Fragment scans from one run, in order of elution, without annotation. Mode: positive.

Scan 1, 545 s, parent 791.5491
789.562/100; 397.269/5; 415.279/5; 416.285/2; 714.401/2; 114.065/2; 789.436/2; 788.556/1; 221.138/1; 473.289/1; 295.151/1; 311.296/1; 186.127/1; 788.926/1; 330.216/1; 216.137/1; 789.333/1; 789.828/1; 208.134/1; 789.677/1

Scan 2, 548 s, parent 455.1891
455.188/100; 453.329/4; 103.039/4; 89.059/3; 125.140/3; 245.087/3; 452.710/3; 375.276/3; 230.183/3; 119.086/3; 278.123/3; 272.086/3; 168.100/3; 183.043/3; 255.094/3; 282.109/3; 133.089/3; 150.090/3; 167.037/3; 173.077/3; 130.017/3; 145.102/3; 215.129/3; 287.147/2; 370.209/2; 101.059/2; 243.087/2; 285.815/2; 414.360/2; 114.053/2; 130.087/2; 145.050/2; 213.886/2; 415.190/2; 300.226/2; 373.118/2

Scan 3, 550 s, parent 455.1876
455.187/100; 453.332/8; 141.064/4; 315.148/4; 118.090/4; 124.121/4; 107.086/4; 144.070/3; 161.038/3; 83.086/3; 225.874/3; 118.046/3; 205.194/3; 258.819/3; 148.019/3; 116.076/3; 128.102/3; 414.192/3; 189.000/3; 215.140/3; 331.192/3; 211.156/3; 213.041/3; 341.227/3; 355.126/3; 87.046/3; 129.105/3; 162.913/3; 284.120/3; 313.169/3; 452.358/3; 172.132/3; 227.053/3; 436.239/3; 187.086/3; 160.003/3

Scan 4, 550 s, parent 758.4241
758.426/100; 177.111/24; 144.078/11; 755.560/9; 505.329/8; 133.085/8; 756.575/8; 187.143/7; 756.531/7; 357.284/7; 479.255/7; 746.458/7; 180.099/7; 429.315/7; 611.816/7; 218.173/6; 391.192/6; 188.109/6; 120.049/6; 184.080/6; 232.123/6; 295.234/6; 344.109/6; 103.077/6; 264.240/6; 461.525/6; 714.893/6; 89.063/5; 173.074/5; 312.308/5; 303.199/5; 709.095/5; 722.382/5; 166.082/5; 235.140/5; 355.988/5

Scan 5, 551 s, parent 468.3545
468.358/100; 186.062/39; 465.366/33; 133.089/19; 305.281/18; 466.527/18; 466.163/18; 200.124/17; 188.072/15; 89.062/14; 247.987/14; 466.541/13; 89.001/13; 144.077/13; 109.066/12; 297.191/12; 134.095/11; 154.981/11; 252.067/11; 365.181/11; 453.438/11; 136.084/11; 182.892/11; 190.997/11; 343.228/11; 427.735/11; 284.820/11; 465.325/11; 158.112/10; 211.095/10; 245.106/10; 91.055/10; 168.040/10; 149.117/10; 177.114/10; 394.219/10

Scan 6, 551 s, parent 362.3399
362.341/100; 109.101/18; 110.059/15; 168.140/14; 306.270/12; 142.125/10; 81.070/10; 109.068/10; 232.132/9; 107.089/9; 360.221/9; 289.254/8; 95.090/8; 93.071/7; 110.096/7; 152.106/7; 187.147/7; 123.118/7; 126.091/7; 181.148/7; 184.884/7; 90.981/7; 112.078/6; 261.259/6; 315.086/6; 280.260/6; 196.209/6; 245.240/6; 128.104/6; 153.113/6; 266.137/6; 151.146/6; 97.101/6; 119.090/6; 252.911/6; 137.121/6

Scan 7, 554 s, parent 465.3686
465.369/100; 463.354/42; 101.065/18; 420.232/17; 115.969/14; 238.260/14; 89.063/14; 463.110/14; 226.012/14; 225.086/13; 179.068/13; 463.318/13; 149.136/13; 224.115/13; 108.057/12; 165.095/12; 182.103/12; 144.077/12; 146.093/12; 172.100/12; 194.991/12; 447.430/12; 174.091/12; 406.454/12; 111.077/11; 145.074/11; 336.922/11; 176.114/11; 93.961/11; 129.094/11; 133.082/11; 160.970/11; 240.274/11; 342.186/11

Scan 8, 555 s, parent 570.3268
133.087/100; 144.078/89; 177.111/89; 221.136/54; 337.101/48; 188.104/43; 199.103/35; 265.163/35; 164.919/32; 243.120/32; 283.175/32; 513.957/32; 172.098/31; 568.282/30; 236.127/29; 246.168/29; 210.119/28; 258.842/26; 316.821/26; 89.061/25; 507.608/24; 142.027/23; 119.047/23; 267.104/23

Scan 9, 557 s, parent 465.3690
465.367/100; 463.355/17; 102.065/11; 166.091/11; 228.007/11; 144.074/10; 213.027/10; 165.090/9; 288.128/9; 167.109/9; 191.102/9; 344.076/9; 388.425/9; 221.149/9; 406.013/9; 448.755/9; 341.243/8; 420.220/8; 161.993/8; 305.283/8; 316.143/8; 198.992/8; 228.121/8; 303.144/8; 301.150/8; 378.034/8; 166.028/8; 231.097/8; 252.870/8; 173.009/7; 321.111/7

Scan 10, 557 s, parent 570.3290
145.101/100; 183.115/78; 211.149/76; 197.133/72; 133.085/71; 173.133/71; 209.129/63; 265.193/62; 338.256/60; 171.118/59; 568.424/58; 161.129/58; 164.923/57; 119.085/55; 172.122/55; 187.145/54; 158.107/54; 166.087/54; 159.117/53; 105.071/53; 185.130/52; 133.102/50; 177.111/50; 157.101/48; 144.077/47; 89.060/45; 147.115/45; 223.144/44; 143.086/44; 199.144/43; 135.117/43; 107.083/42; 235.147/42; 430.322/42; 95.086/42; 186.137/42

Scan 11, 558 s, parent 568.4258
145.101/100; 185.132/100; 209.132/88; 133.099/87; 157.100/83; 173.132/80; 197.131/77; 119.085/65; 323.235/60; 159.116/58; 175.146/53; 143.086/52; 171.115/51; 211.144/51; 195.119/51; 131.085/50; 568.424/50; 235.148/49; 147.117/48; 187.146/48; 121.100/46; 183.115/44; 146.108/44; 430.320/43; 161.095/43; 199.147/42; 338.262/42; 476.357/41; 223.148/41; 191.142/39; 164.922/37; 207.115/37; 105.070/36; 210.137/36; 184.121/35; 279.209/34

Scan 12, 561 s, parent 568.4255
159.117/100; 143.084/98; 171.114/95; 183.118/90; 119.085/83; 195.115/67; 133.088/67; 338.259/65; 211.147/61; 93.071/60; 476.361/55; 145.101/51; 186.137/50; 210.116/49; 147.117/48; 209.131/47; 323.238/46; 177.112/45; 173.131/45; 568.434/44; 157.100/42; 197.132/42; 169.098/40; 121.101/40; 241.196/40; 131.087/39; 132.091/38; 185.129/38; 223.145/38; 158.107/36; 199.147/34; 207.111/34; 89.061/33; 105.069/32; 135.119/31; 181.101/31

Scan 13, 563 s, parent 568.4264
133.101/100; 119.084/84; 211.146/67; 171.114/65; 187.145/64; 195.120/62; 175.146/53; 338.256/50; 568.421/49; 169.102/47; 107.087/46; 132.091/46; 159.114/44; 217.162/44; 185.131/42; 124.081/41; 131.083/40; 201.162/39; 241.192/39; 276.178/39; 145.101/38; 183.115/38; 199.150/38; 166.087/35; 197.134/35; 164.920/33; 391.189/32; 513.271/32; 146.109/32; 285.217/32; 95.046/31; 147.118/31; 93.068/31; 476.360/30; 142.935/29; 181.099/29

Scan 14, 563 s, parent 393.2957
149.023/100; 393.298/12; 150.025/10; 351.237/7; 172.093/7; 349.360/6; 336.204/6; 87.048/6; 335.123/5; 333.182/5; 203.000/5; 347.173/5; 223.122/5; 282.173/5; 182.968/4; 281.085/4; 161.114/4; 296.277/4; 376.324/4; 209.156/4; 185.010/4; 337.101/4; 195.066/4; 234.891/4; 281.179/4; 283.125/4; 170.996/4; 182.025/4; 307.325/4; 350.087/4; 152.047/4; 183.031/4; 323.255/4; 106.068/4; 149.134/4; 215.135/4

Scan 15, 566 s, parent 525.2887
525.286/100; 89.061/4; 465.261/4; 405.224/3; 133.086/3; 483.352/3; 221.137/3; 167.093/3; 481.280/3; 166.088/2; 303.143/2; 142.941/2; 405.184/2; 141.100/2; 124.084/2; 161.050/2; 184.890/2; 127.017/2; 239.160/2; 210.121/2; 481.804/2; 124.935/2; 459.056/2; 463.253/2

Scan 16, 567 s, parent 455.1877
455.188/100; 453.209/7; 144.077/5; 373.183/4; 172.095/4; 413.269/4; 145.053/3; 268.113/3; 253.154/3; 356.146/3; 233.078/3; 302.254/3; 338.339/3; 288.040/3; 354.849/3; 288.939/2; 350.098/2; 173.098/2; 175.005/2; 186.117/2; 212.090/2; 391.214/2; 130.087/2; 297.078/2; 363.276/2; 412.185/2; 200.192/2; 113.002/2; 147.065/2; 187.089/2; 320.267/2; 158.996/2; 184.886/2; 199.020/2; 261.130/2; 122.074/2

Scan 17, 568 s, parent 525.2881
525.288/100; 144.078/6; 177.115/6; 133.087/5; 481.287/4; 188.101/4; 134.094/3; 221.137/3; 163.004/3; 232.132/3; 522.606/3; 89.061/3; 102.069/3; 98.075/2; 523.320/2; 254.111/2; 320.940/2; 179.134/2; 222.143/2; 118.066/2; 286.847/2; 478.437/2; 523.271/2; 146.095/2; 209.090/2; 210.116/2; 133.022/2; 199.091/2; 131.067/2

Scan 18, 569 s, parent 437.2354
437.235/100; 364.229/12; 172.099/6; 184.889/5; 80.950/5; 380.258/4; 81.061/4; 435.347/4; 254.123/4; 106.066/4; 135.103/4; 87.046/3; 338.212/3; 133.084/3; 221.051/3; 194.120/3; 201.096/3; 330.314/3; 240.154/3; 410.383/3; 178.130/3; 213.085/3; 435.177/3; 322.091/3; 97.031/3; 179.105/3; 141.020/3; 167.101/3; 188.104/3; 191.099/3; 297.168/3; 381.075/3; 164.087/3; 216.133/3; 394.408/3; 123.047/3

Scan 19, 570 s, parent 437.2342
437.235/100; 188.109/5; 380.262/4; 434.325/4; 324.887/4; 381.267/3; 86.038/3; 142.117/3; 200.119/3; 87.042/3; 435.328/3; 434.364/3; 172.096/3; 250.259/3; 393.291/3; 133.089/3; 355.247/3; 364.061/3; 406.289/3; 364.233/3; 138.103/2; 261.886/2; 203.015/2; 235.010/2; 159.039/2; 254.097/2; 305.127/2; 391.175/2; 231.947/2; 311.140/2; 365.219/2; 375.268/2; 151.078/2; 184.896/2; 335.024/2; 367.803/2

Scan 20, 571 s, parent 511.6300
142.938/100; 89.058/42; 133.085/33; 232.129/32; 144.077/32; 166.087/31; 172.097/30; 284.177/29; 321.239/28; 192.120/24; 268.113/23; 186.109/22; 479.247/22; 336.795/22; 384.724/21; 163.002/19; 283.259/19; 188.106/19; 509.850/19; 365.133/18; 397.204/18; 260.107/17; 375.183/17; 244.108/17; 409.148/17

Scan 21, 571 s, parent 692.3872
692.388/100; 221.134/10; 498.594/8; 689.368/7; 144.075/7; 166.090/7; 133.086/7; 552.536/6; 177.115/6; 306.272/5; 255.173/5; 309.180/5; 210.122/5; 180.104/5; 340.171/4; 89.060/4; 286.147/4; 510.473/4; 402.264/4; 457.312/4; 687.228/4; 291.272/4; 682.426/4; 110.109/4; 188.107/4; 307.158/4; 570.836/4; 134.107/4; 328.210/4; 353.226/4; 370.236/4; 645.399/4; 175.139/4; 188.904/4; 582.615/4; 326.312/4

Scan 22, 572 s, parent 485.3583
485.358/100; 172.098/22; 483.378/20; 482.265/18; 254.099/12; 483.268/7; 341.234/6; 194.080/5; 102.069/5; 144.078/5; 173.140/4; 401.232/4; 89.059/4; 125.138/4; 199.023/4; 255.106/4; 208.073/4; 339.294/4; 122.101/3; 173.102/3; 232.123/3; 122.963/3; 187.052/3; 226.161/3; 291.241/3; 186.109/3; 175.005/3; 188.102/3; 243.853/3; 303.306/3; 296.085/3; 353.175/3; 104.973/3; 155.065/3; 298.066/3; 463.265/3

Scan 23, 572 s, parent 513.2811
142.939/100; 513.278/84; 177.113/70; 144.074/56; 144.931/41; 133.083/37; 184.887/37; 210.114/32; 89.060/29; 172.099/28; 107.084/27; 188.096/26; 179.089/25; 203.184/24; 178.118/23; 439.354/23; 244.089/23; 358.220/23; 456.355/23; 494.445/22; 469.194/22

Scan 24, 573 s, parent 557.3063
557.306/100; 144.076/38; 89.059/37; 133.084/36; 177.113/21; 210.119/20; 199.093/20; 463.253/20; 126.065/17; 295.150/16; 124.081/15; 184.886/15; 513.344/14; 217.202/14; 258.989/14; 143.083/13; 522.619/13; 254.133/13; 205.196/13

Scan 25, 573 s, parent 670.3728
670.371/100; 133.085/10; 177.108/9; 365.204/8; 667.406/8; 121.042/6; 215.191/6; 551.299/6; 188.100/5; 144.073/5; 668.579/5; 607.388/5; 136.965/5; 308.288/5; 535.332/5; 166.091/5; 333.192/5; 217.117/5; 182.895/5; 147.116/5; 358.171/5; 447.707/5; 124.078/4; 302.178/4; 303.251/4; 657.429/4; 668.509/4; 163.156/4; 641.389/4; 134.093/4; 444.373/4; 559.314/4; 162.908/4

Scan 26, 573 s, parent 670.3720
670.375/100; 177.111/10; 133.086/9; 144.079/9; 166.089/6; 188.101/5; 227.203/5; 89.060/5; 375.197/5; 265.159/4; 485.374/4; 123.087/4; 587.645/4; 146.098/4; 82.944/4; 190.108/4; 380.249/4; 80.053/4; 170.080/3; 149.095/3; 460.304/3; 369.120/3; 209.127/3; 340.171/3; 435.737/3; 158.913/3; 260.854/3; 668.774/3; 111.072/3; 645.691/3; 355.260/3; 388.206/3

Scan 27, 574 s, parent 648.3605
648.361/100; 133.085/19; 646.031/16; 177.110/13; 645.366/12; 646.423/12; 645.687/8; 164.917/8; 646.368/8; 523.274/7; 109.103/7; 115.964/7; 199.091/7; 582.332/7; 89.060/6; 611.025/6; 645.452/6; 161.127/6; 352.250/6; 117.094/5; 509.505/5; 587.014/5; 144.077/5; 166.082/5; 102.971/5; 238.942/5; 274.913/5; 483.255/5; 271.021/5; 285.136/5; 309.070/5; 345.193/5; 601.538/5

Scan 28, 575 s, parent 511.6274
142.937/100; 133.085/67; 177.109/60; 199.091/32; 188.103/25; 186.107/24; 144.076/20; 184.885/19; 124.084/19; 123.118/17; 166.089/17; 282.123/17; 89.061/16; 509.346/16; 238.979/15; 261.129/15; 339.844/15; 142.979/14; 193.053/14; 232.129/14; 321.239/14; 427.218/14

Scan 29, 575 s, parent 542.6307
542.633/100; 177.111/64; 133.086/48; 188.102/48; 131.064/21; 221.138/20; 172.100/19; 89.061/16; 392.202/16; 539.419/15; 232.124/15; 259.117/15; 168.107/14; 266.285/13; 475.312/13; 523.281/13; 181.120/13; 210.117/13; 483.928/13; 166.088/12; 217.105/12; 361.271/12; 259.155/12; 473.169/12

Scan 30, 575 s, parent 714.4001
714.401/100; 144.074/14; 262.248/10; 263.255/9; 177.110/8; 672.516/8; 188.103/8; 670.372/8; 280.264/7; 126.096/6; 166.090/6; 221.133/6; 397.747/6; 696.585/5; 145.083/5; 639.365/5; 164.921/5; 137.158/5; 195.013/5; 128.082/5; 133.088/5; 186.130/5; 161.086/5; 325.278/5; 89.061/5; 534.503/5; 601.675/5; 660.354/5; 215.185/5; 520.101/5; 305.168/5; 499.320/5; 275.144/4; 578.787/4; 695.574/4; 179.110/4

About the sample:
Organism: Homo sapiens
MS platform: maXis (Bruker Daltonics maXis series)
Preparation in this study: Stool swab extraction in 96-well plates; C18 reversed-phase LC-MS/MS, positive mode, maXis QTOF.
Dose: dilution factor 2
Material: human stool
Study: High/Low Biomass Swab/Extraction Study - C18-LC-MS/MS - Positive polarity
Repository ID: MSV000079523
